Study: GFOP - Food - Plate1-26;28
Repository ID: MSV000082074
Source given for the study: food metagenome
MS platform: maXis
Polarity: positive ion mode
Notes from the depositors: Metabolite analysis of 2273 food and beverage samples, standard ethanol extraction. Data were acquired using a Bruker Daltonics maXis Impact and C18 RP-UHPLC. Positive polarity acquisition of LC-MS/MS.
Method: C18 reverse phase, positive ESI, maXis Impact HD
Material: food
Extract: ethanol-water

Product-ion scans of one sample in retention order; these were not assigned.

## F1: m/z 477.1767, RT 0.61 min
strong (>30%): 258.0688 276.0765 477.1756
medium (5-30%): 128.0041 146.0126 200.0546 218.0660 236.0792 259.0701 277.0770 294.0864 295.0919 459.1689
weak (<5%): 182.0331 267.0660 460.1693

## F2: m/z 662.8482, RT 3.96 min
strong (>30%): 622.0285
medium (5-30%): 110.0704 157.1342 185.1305 202.0815 300.1537 558.0267 623.0253
weak (<5%): 195.0883 540.0089

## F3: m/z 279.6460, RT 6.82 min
strong (>30%): 86.0965 104.1078 112.9912 131.0039 184.0724 198.9687 216.9758
medium (5-30%): 81.0716 124.9974 136.9301 139.0329 149.0149 154.9446 172.9532 180.9583 185.0819 190.9623 199.9676 210.9638 228.9784

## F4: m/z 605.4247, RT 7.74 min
strong (>30%): 605.4271
medium (5-30%): 184.0716 465.3605
weak (<5%): 341.3052 425.3188 467.3455

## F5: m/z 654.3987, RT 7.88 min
strong (>30%): 463.3440 464.3460
medium (5-30%): 81.0341 184.0726
weak (<5%): 465.3452

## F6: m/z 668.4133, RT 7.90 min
strong (>30%): 477.3576 478.3622
medium (5-30%): 137.0593 184.0737 341.3083 479.3603 622.0305
weak (<5%): 180.1030 211.0945 267.2672 342.3107 482.3297 623.0367

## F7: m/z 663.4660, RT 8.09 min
strong (>30%): 663.4664
medium (5-30%): 184.0747 622.0298

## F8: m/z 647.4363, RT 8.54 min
strong (>30%): 343.1946 361.2042
medium (5-30%): 344.1992 362.2077
weak (<5%): 363.1986

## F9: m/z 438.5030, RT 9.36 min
strong (>30%): 438.5021
medium (5-30%): 86.0944 184.0740 264.2678 265.2740

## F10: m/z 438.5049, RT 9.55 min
strong (>30%): 438.5045
medium (5-30%): 159.0107 184.0729 264.2688
weak (<5%): 242.2827

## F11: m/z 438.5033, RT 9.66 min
strong (>30%): 184.0728 438.5031
medium (5-30%): 264.2676
weak (<5%): 265.2706

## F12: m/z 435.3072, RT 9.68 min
strong (>30%): 184.0733 264.2693
medium (5-30%): 124.9973 197.0102
